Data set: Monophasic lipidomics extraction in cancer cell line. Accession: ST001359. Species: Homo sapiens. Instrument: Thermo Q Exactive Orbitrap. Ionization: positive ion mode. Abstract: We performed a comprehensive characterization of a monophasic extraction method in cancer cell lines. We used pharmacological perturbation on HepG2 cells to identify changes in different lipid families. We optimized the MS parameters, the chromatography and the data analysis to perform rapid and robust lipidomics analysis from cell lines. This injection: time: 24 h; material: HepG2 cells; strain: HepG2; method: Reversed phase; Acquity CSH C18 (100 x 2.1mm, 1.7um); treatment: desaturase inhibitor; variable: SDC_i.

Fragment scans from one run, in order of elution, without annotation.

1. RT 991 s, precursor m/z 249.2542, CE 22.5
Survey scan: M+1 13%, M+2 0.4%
118.1226 (33), 132.1382 (100)

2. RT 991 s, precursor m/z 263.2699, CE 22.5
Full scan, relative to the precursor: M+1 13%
86.0965 (2), 132.1382 (100), 142.9482 (10), 146.1539 (2), 164.9301 (53), 244.8964 (8)

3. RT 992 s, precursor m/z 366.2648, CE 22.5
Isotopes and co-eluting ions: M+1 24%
88.1121 (100), 91.2343 (1)

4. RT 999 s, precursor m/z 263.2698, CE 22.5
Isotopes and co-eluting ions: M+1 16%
86.0961 (1), 132.1382 (100), 142.9481 (7), 146.1535 (3), 164.9300 (46), 244.8963 (7)

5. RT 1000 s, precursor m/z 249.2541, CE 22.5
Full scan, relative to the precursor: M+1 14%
118.1226 (33), 132.1382 (100), 249.2528 (1)

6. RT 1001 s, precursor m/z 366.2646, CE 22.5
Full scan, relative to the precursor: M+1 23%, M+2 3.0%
88.1121 (100)

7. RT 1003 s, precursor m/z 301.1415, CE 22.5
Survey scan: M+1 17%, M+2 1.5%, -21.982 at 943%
54.0238 (1), 88.1123 (1), 102.1274 (1), 146.1741 (1), 301.1411 (100)

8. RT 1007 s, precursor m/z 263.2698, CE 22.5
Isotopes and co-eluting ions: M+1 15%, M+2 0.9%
86.0963 (2), 132.1382 (100), 142.9481 (7), 146.1537 (3), 164.9301 (37), 244.8959 (6)

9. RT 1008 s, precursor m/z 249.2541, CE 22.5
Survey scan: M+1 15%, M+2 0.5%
118.1226 (31), 132.1382 (100), 249.2543 (1)

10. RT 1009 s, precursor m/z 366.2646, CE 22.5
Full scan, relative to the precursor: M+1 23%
88.1121 (100), 91.2353 (1)

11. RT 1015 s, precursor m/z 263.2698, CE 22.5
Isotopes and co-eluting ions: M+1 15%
132.1382 (100), 142.9480 (5), 146.1538 (2), 164.9301 (33), 244.8959 (4)

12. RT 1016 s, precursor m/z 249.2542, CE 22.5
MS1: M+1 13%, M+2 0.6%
86.0964 (1), 118.1226 (30), 132.1382 (100)

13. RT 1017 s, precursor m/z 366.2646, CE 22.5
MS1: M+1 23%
88.1121 (100)

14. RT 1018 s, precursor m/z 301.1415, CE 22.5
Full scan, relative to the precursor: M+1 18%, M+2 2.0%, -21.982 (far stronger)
88.1122 (2), 102.1278 (2), 172.0995 (1), 213.2088 (1), 301.1411 (100)

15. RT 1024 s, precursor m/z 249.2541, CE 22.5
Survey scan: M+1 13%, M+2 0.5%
118.1226 (34), 132.1382 (100)

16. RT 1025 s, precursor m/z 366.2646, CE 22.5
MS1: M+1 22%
88.1121 (100)

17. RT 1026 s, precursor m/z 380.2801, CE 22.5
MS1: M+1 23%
60.0811 (2), 88.1126 (1), 102.1277 (100)

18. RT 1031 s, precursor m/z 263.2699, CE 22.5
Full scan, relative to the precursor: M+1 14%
86.0963 (2), 132.1383 (100), 142.9476 (5), 146.1537 (2), 164.9301 (34), 244.8960 (4)

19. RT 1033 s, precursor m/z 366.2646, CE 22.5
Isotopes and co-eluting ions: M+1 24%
88.1121 (100)

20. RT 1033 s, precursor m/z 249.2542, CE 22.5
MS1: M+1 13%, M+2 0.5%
118.1226 (25), 132.1382 (100)

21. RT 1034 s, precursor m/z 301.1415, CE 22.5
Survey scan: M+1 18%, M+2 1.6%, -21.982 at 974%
102.1280 (2), 124.0390 (1), 270.9677 (1), 284.3512 (1), 301.1409 (100)

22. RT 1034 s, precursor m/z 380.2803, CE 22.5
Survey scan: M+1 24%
60.0812 (3), 102.1277 (100)

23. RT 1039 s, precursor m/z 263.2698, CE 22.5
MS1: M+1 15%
86.0964 (1), 132.1383 (100), 142.9479 (6), 146.1541 (2), 164.9301 (33), 244.8963 (5)

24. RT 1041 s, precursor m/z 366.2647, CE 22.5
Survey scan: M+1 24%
88.1121 (100)

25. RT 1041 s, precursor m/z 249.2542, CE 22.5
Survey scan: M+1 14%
86.0965 (1), 118.0869 (1), 118.1226 (32), 132.1382 (100), 249.2530 (1)

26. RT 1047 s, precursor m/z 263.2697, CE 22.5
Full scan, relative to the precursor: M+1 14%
86.0964 (2), 132.1382 (100), 142.9481 (6), 146.1544 (2), 164.9301 (35), 244.8961 (5)

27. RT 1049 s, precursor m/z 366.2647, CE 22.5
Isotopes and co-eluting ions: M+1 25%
88.1121 (100)

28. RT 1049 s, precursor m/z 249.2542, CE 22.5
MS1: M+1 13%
86.0962 (1), 118.1226 (31), 132.1382 (100)

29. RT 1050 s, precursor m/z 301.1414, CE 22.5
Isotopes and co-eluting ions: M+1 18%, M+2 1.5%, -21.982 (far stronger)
88.1121 (2), 102.1270 (2), 286.1103 (2), 301.1410 (100)

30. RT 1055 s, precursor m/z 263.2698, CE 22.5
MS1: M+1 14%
132.1383 (100), 142.9482 (7), 146.1538 (3), 164.9301 (38), 244.8963 (6)

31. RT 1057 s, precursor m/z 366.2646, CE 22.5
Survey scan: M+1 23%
88.1121 (100)

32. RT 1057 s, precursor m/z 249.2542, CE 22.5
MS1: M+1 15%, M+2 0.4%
86.0963 (1), 118.1226 (30), 132.1382 (100)

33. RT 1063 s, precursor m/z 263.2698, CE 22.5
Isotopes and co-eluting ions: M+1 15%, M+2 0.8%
132.1382 (100), 142.9481 (6), 146.1540 (2), 164.9300 (38), 244.8957 (6)

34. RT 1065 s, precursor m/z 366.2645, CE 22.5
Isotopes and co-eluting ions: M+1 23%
88.1121 (100)

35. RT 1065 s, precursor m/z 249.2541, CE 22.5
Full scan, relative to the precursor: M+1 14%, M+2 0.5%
118.1227 (34), 132.1382 (100), 249.2550 (1)

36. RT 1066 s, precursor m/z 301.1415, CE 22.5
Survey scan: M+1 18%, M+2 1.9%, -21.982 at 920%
102.1276 (2), 119.1092 (1), 234.8450 (1), 301.1411 (100)

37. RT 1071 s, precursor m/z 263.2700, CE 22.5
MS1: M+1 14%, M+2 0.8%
86.0964 (2), 132.1382 (100), 142.9480 (5), 146.1540 (2), 164.9300 (30), 244.8967 (4), 263.2695 (1)

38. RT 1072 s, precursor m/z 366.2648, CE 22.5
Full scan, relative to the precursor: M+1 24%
88.1121 (100), 91.2333 (1)

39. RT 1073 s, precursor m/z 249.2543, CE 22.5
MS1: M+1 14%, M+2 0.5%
86.0969 (1), 118.1227 (30), 132.1383 (100), 249.2539 (1)

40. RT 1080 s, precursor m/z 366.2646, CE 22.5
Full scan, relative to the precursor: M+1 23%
88.1121 (100), 91.2314 (1), 91.2368 (1)

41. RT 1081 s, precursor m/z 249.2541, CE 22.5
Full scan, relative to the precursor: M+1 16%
86.0963 (1), 118.0866 (3), 118.1226 (30), 132.1383 (100), 249.2535 (1)

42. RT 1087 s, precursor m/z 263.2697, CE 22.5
86.0964 (2), 132.1382 (91), 142.9480 (15), 146.1540 (2), 164.9300 (100), 226.8843 (1), 244.8961 (18)

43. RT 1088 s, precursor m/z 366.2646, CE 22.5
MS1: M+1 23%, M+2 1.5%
88.1121 (100), 167.0292 (1)

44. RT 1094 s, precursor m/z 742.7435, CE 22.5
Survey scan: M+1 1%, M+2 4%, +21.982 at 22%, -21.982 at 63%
182.0213 (4), 204.0320 (4), 409.2167 (5), 510.7673 (29), 528.7764 (100), 546.7895 (77), 554.0270 (5)

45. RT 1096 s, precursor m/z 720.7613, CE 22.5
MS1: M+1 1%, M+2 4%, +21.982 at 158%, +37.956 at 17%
54.0778 (6), 140.8339 (7), 386.8342 (8), 404.8475 (26), 408.8194 (9), 426.8289 (85), 442.2910 (7), 488.7848 (34), 506.7933 (71), 524.8059 (100)

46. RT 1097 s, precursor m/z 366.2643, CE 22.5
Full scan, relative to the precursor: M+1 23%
88.1121 (100), 91.2369 (1)

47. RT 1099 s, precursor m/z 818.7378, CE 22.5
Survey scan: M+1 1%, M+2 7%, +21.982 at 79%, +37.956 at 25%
289.0522 (4), 404.8462 (6), 426.8266 (31), 427.1277 (4), 488.7882 (5), 506.7954 (31), 524.8051 (100), 734.4315 (4), 749.2432 (4)

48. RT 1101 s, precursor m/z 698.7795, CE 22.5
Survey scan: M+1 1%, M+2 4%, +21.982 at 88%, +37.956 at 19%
96.8621 (2), 139.9457 (2), 168.0899 (2), 308.2337 (2), 341.1125 (2), 386.8343 (12), 404.8463 (100), 446.2180 (2), 502.8236 (13)

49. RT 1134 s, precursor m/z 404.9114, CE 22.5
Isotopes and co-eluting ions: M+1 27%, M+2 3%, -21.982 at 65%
52.6830 (21), 56.3020 (26), 91.2328 (100), 91.2376 (25), 99.2379 (25), 122.2616 (25), 135.2893 (26), 145.6082 (27), 169.0161 (24), 195.8136 (25), 211.7146 (27), 226.1373 (22)

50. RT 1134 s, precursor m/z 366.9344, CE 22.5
88.1121 (100), 89.1154 (4), 96.0207 (3), 145.1016 (3)
